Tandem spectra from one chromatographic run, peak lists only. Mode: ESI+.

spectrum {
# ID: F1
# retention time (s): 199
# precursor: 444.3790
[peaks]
59.0630:87.1,100.1115:3.4,309.2087:4.7,310.2144:11.9,323.2268:15.2,
324.2295:43.5,328.2235:3.9,341.2321:4.1,342.2364:11.7,384.2504:9.2,
444.3783:100.0
}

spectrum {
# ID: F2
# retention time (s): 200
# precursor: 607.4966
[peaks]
323.2257:100.0,341.2364:19.9,413.2744:4.2,547.2404:5.6,549.3451:6.0,
607.4953:75.9
}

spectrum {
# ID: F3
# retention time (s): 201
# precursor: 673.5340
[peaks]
329.2427:100.0,367.2827:15.5,389.2607:4.1,631.5060:4.4,673.5293:64.1
}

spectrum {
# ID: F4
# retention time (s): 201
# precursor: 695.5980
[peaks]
59.0616:6.7,195.0392:3.2,217.0166:21.5,329.2443:5.4,350.3082:5.8,
351.3075:100.0,355.2145:3.0,411.0423:39.4,429.0435:7.9,501.3651:14.3,
580.5340:40.1,635.3680:3.5,635.4556:11.7,695.5920:25.4
}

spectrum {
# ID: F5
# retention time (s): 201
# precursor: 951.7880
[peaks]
309.2111:4.9,323.2237:6.6,607.4933:14.4,667.5157:100.0,891.7419:3.1,
891.7739:7.0,951.7863:23.4
}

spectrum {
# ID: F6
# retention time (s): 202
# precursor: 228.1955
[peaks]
55.0567:15.2,57.0768:2.4,67.0572:15.8,71.0522:2.7,77.0377:2.3,
79.0544:6.7,81.0709:16.8,83.0858:13.9,93.0692:5.9,95.0867:48.7,
97.0607:3.0,97.1019:7.7,99.0849:1.9,109.1011:18.3,119.0872:9.1,
123.0805:2.9,123.1160:3.6,127.1109:3.6,133.1010:17.8,135.1215:3.0,
137.0976:12.5,147.1143:11.0,149.1297:2.4,151.1097:2.6,151.1496:7.6,
155.1052:2.7,159.0934:11.6,165.1245:2.5,165.1675:2.5,175.1488:52.4,
193.0809:1.8,193.1578:31.4,193.1799:2.7,210.1777:1.9,211.1658:27.2,
228.1990:100.0
}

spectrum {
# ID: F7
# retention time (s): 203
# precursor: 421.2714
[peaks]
59.0636:7.6,113.0014:22.1,169.0251:100.0,195.0356:15.9,217.0194:7.0,
256.9659:3.1,275.0184:11.0,314.0020:8.4,321.1422:3.4,323.2289:6.8,
339.2084:18.1,380.2329:5.6,403.3613:5.7,421.2758:98.3
}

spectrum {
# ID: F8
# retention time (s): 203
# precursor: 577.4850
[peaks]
195.0335:5.5,232.9810:21.4,250.9921:7.2,293.0053:7.5,383.3073:3.6,
405.3678:4.1,419.3803:3.5,435.3560:3.9,442.3562:3.1,460.3817:9.7,
477.3985:3.2,478.3889:40.0,480.4037:4.2,517.2533:100.0,518.2662:4.4,
533.1762:3.9,541.4464:6.8,559.4728:34.2,577.4821:57.8
}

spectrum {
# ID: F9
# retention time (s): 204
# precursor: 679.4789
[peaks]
100.1132:9.0,184.0748:6.3,195.0344:7.0,201.0429:3.1,217.0298:0.9,
232.9834:4.4,291.0405:2.7,335.1289:10.5,335.2422:2.4,395.0699:16.3,
443.2538:2.0,460.1754:1.4,485.3661:11.4,517.2477:19.6,517.2722:8.1,
575.2787:2.9,575.2973:15.7,575.3196:3.9,617.1949:0.8,619.1969:3.2,
662.4387:1.7,677.1843:1.7,679.4708:100.0
}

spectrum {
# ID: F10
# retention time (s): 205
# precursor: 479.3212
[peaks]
59.0627:38.7,140.0717:11.8,164.0715:5.9,176.0679:8.7,177.0753:6.2,
314.9837:3.7,323.2229:6.5,383.2767:5.7,415.3763:19.0,425.3692:4.8,
443.2727:5.2,443.3769:18.2,461.3786:100.0,479.3246:93.8
}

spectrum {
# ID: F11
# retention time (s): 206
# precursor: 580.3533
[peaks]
116.9683:9.2,195.0357:100.0,495.2188:3.0,580.3560:14.9
}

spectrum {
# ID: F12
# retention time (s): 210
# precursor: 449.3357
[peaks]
59.0633:100.0,195.0337:4.2,255.1253:7.3,344.9844:8.4,367.2771:10.9,
371.2095:4.4,449.3359:63.7
}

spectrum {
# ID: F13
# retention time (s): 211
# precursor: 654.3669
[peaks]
353.1878:6.7,525.2088:3.1,581.2772:14.7,637.3372:100.0,654.3643:13.9
}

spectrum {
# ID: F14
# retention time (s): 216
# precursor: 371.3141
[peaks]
59.0633:71.0,116.9682:46.6,129.0544:9.2,134.9799:6.5,147.0677:3.4,
192.8991:3.0,195.0359:100.0,232.9853:6.9,252.9565:9.9,267.0059:5.6,
268.2603:15.1,268.9508:16.9,293.0059:10.4,295.0097:9.6,309.2781:21.9,
310.9913:8.8,311.0077:3.3,329.0085:20.9,353.0411:12.6,355.0793:7.1,
371.3184:24.6
}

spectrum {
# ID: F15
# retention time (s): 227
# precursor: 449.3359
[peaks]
59.0628:100.0,195.0397:3.7,449.3363:66.8
}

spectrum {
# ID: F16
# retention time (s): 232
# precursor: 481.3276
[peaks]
83.0860:4.6,167.0668:3.9,169.0254:7.4,195.0357:13.2,256.9751:5.7,
277.0902:5.5,327.2885:100.0,420.9633:4.6,421.2726:19.8,446.3651:15.4,
446.3957:3.1,463.3193:10.7,464.3783:8.3
}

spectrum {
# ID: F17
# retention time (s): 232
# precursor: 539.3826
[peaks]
59.0626:24.9,104.1093:11.5,184.0732:11.0,195.0310:2.9,419.2335:9.4,
453.2610:3.3,479.2607:4.6,539.3795:100.0
}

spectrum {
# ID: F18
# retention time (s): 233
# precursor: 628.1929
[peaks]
195.0381:3.2,207.0284:6.4,223.0648:28.4,241.0758:4.5,267.0005:16.2,
281.0525:22.7,297.0854:6.7,341.0187:15.8,355.0696:93.4,359.0259:6.4,
371.1007:100.0,389.1170:4.0,429.0850:16.8,439.3342:3.2,445.1145:31.2,
593.1457:10.7,611.1846:9.3,628.1860:36.5
}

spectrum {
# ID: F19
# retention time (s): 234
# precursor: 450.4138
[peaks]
59.0629:29.4,60.0657:4.4,89.0610:9.2,127.1500:4.6,133.0853:5.2,
141.1274:3.0,151.0960:17.2,285.2892:5.1,329.3107:5.7,341.0532:8.4,
347.3140:100.0,365.0976:6.1,415.2964:5.5,415.3554:16.2,433.2015:6.8,
433.3344:5.3,433.3852:29.3,450.4108:28.3
}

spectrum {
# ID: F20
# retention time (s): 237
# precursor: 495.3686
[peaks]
59.0644:43.6,240.2338:17.6,301.1437:39.4,323.3511:61.3,341.3524:21.0,
374.9888:33.0,390.9701:22.5,391.3595:11.2,413.2485:30.8,413.2710:100.0,
421.3539:97.1,422.2466:23.3,477.3433:49.6
}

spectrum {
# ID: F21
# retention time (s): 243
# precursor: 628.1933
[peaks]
207.0320:5.1,223.0636:20.4,266.9987:18.5,281.0515:18.7,297.0810:7.3,
341.0167:16.0,355.0696:86.7,371.1010:100.0,429.0873:16.4,445.1189:25.2,
593.1524:7.4,611.1653:4.8,628.1932:54.9
}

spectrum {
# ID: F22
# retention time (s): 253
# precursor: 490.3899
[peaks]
100.1140:63.2,432.3705:10.5,455.3441:5.4,490.3841:100.0
}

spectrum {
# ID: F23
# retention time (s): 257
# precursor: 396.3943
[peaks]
59.0630:40.6,71.0887:6.0,101.0597:9.8,113.1312:11.5,149.0234:100.0,
249.0755:13.9,261.1476:18.8,379.2134:50.1,379.2788:3.1,379.3365:4.3,
396.3907:32.6
}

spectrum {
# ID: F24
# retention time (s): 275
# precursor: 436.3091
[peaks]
98.9755:2.2,153.0532:1.9,374.2742:7.6,376.2877:56.2,394.2966:10.9,
418.3365:1.8,436.3077:100.0
}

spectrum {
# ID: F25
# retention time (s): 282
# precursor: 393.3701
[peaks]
67.0571:10.5,81.0722:3.6,109.1019:61.3,149.0235:77.1,150.0269:29.5,
151.0289:21.0,167.0337:9.2,168.0409:6.3,195.0367:5.8,267.2687:3.7,
302.1888:5.2,376.2598:96.3,393.3720:100.0
}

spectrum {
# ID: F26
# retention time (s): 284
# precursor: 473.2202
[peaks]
147.0209:10.9,147.1172:3.7,165.0316:4.0,229.0025:4.1,305.0348:5.0,
361.0973:10.7,417.1593:100.0,473.2213:44.5
}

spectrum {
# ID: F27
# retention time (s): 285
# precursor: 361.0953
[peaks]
53.0433:2.8,154.9357:19.4,159.0826:19.7,164.0743:25.0,164.0861:20.0,
223.0488:40.7,237.0882:12.0,240.9916:47.5,256.9956:25.0,305.0279:6.8,
361.0945:100.0
}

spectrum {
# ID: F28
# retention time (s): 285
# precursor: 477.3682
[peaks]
59.0618:3.5,193.0390:3.3,213.1654:4.0,215.1418:11.9,223.0537:16.1,
241.0646:3.3,243.1721:4.7,271.2075:19.7,279.1149:27.6,305.0349:13.3,
335.1778:56.3,361.0975:40.5,417.1586:100.0,477.3658:3.1
}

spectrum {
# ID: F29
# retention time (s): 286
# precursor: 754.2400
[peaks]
59.0628:5.9,116.1071:7.0,133.0966:1.0,133.9840:5.7,509.1916:7.4,
621.2894:2.1,621.3064:14.4,621.3161:4.1,643.3099:4.2,694.3476:2.2,
694.3848:6.5,698.1760:2.2,737.2435:11.2,737.2780:11.2,754.2488:100.0
}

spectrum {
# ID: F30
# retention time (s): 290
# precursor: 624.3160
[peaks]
160.0801:0.6,193.0440:0.7,214.1626:0.6,216.1481:0.8,223.0521:2.5,
224.0533:2.4,225.0551:1.7,272.2060:2.0,273.2173:0.8,274.2193:0.7,
279.1142:1.6,280.1193:2.0,281.1188:2.1,282.1221:0.9,299.1309:0.8,
335.1672:0.8,336.1808:2.2,337.1818:2.7,338.1792:0.6,398.0597:0.8,
399.0601:1.1,435.1597:1.0,436.1616:0.7,454.1250:1.6,455.1274:4.6,
455.1541:0.9,456.1270:3.9,510.1677:1.0,510.1893:2.2,511.1895:11.3,
512.1906:18.7,566.2393:0.6,567.2540:5.8,568.2532:14.5,622.3080:0.8,
624.3170:100.0
}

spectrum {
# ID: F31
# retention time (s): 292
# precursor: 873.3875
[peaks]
59.0628:9.4,195.0350:28.4,253.0884:98.1,679.3605:100.0,815.3392:3.9,
873.3812:6.0
}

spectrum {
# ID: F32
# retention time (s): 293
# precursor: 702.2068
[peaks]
184.0744:10.6,207.0314:5.3,221.0864:2.7,223.0641:15.5,266.9965:10.9,
267.0097:4.2,281.0523:20.3,297.0850:12.7,315.0996:2.8,324.9883:3.9,
341.0210:28.1,355.0705:71.9,371.1031:60.2,429.0918:44.7,445.1171:40.8,
445.1521:3.0,519.1509:5.3,643.2885:82.7,644.2907:39.0,651.1398:3.4,
667.1849:11.0,702.2123:100.0
}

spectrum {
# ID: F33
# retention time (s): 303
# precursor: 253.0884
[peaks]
59.0629:34.9,114.9544:3.5,116.9684:59.3,134.9787:6.9,195.0366:100.0,
253.0894:11.6
}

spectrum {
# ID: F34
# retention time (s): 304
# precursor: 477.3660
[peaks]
59.0621:51.3,361.0887:3.5,361.1100:7.0,477.3659:100.0
}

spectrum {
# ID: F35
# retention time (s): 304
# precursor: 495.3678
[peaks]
59.0633:7.6,125.0567:6.7,125.0621:8.6,153.0524:14.4,153.0903:4.1,
169.0466:7.1,374.9825:29.7,391.3161:8.7,413.2617:4.5,419.3528:100.0,
495.3675:66.7
}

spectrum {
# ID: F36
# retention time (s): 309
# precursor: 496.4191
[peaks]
89.0615:11.9,104.1060:7.9,133.0864:18.6,153.0546:6.4,155.0746:12.9,
177.1131:7.7,184.0778:19.3,283.1759:52.4,317.3169:9.2,419.3620:7.9,
455.3094:2.8,479.3634:15.6,479.3875:8.5,496.4155:100.0
}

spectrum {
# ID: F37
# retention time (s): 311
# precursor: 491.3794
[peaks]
59.0624:32.5,59.0677:9.1,195.0336:23.2,297.2277:3.8,491.3778:100.0
}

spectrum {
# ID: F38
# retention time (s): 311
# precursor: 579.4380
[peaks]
59.0626:10.2,95.0877:4.8,137.0606:11.5,195.0338:5.2,203.1097:7.0,
215.1415:7.2,305.2807:4.3,307.3012:8.6,324.3413:6.7,415.3522:7.5,
425.3538:5.1,427.3553:14.0,427.3688:5.1,428.3675:27.3,431.3550:7.7,
443.3417:7.8,445.3679:18.2,487.3761:63.2,503.3724:100.0,521.3914:5.6,
543.4188:17.2,546.4352:11.5,579.4348:20.8
}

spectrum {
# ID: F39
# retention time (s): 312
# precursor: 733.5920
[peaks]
184.0734:31.8,675.5427:100.0,733.5955:11.2
}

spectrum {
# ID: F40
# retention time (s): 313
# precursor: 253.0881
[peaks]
59.0628:40.9,116.9682:66.1,134.9779:6.1,195.0361:100.0,253.0903:11.0
}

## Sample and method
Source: Homo sapiens
This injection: material: fasted plasma; clinical group: healthy control; method: positive mode QTOF
Title: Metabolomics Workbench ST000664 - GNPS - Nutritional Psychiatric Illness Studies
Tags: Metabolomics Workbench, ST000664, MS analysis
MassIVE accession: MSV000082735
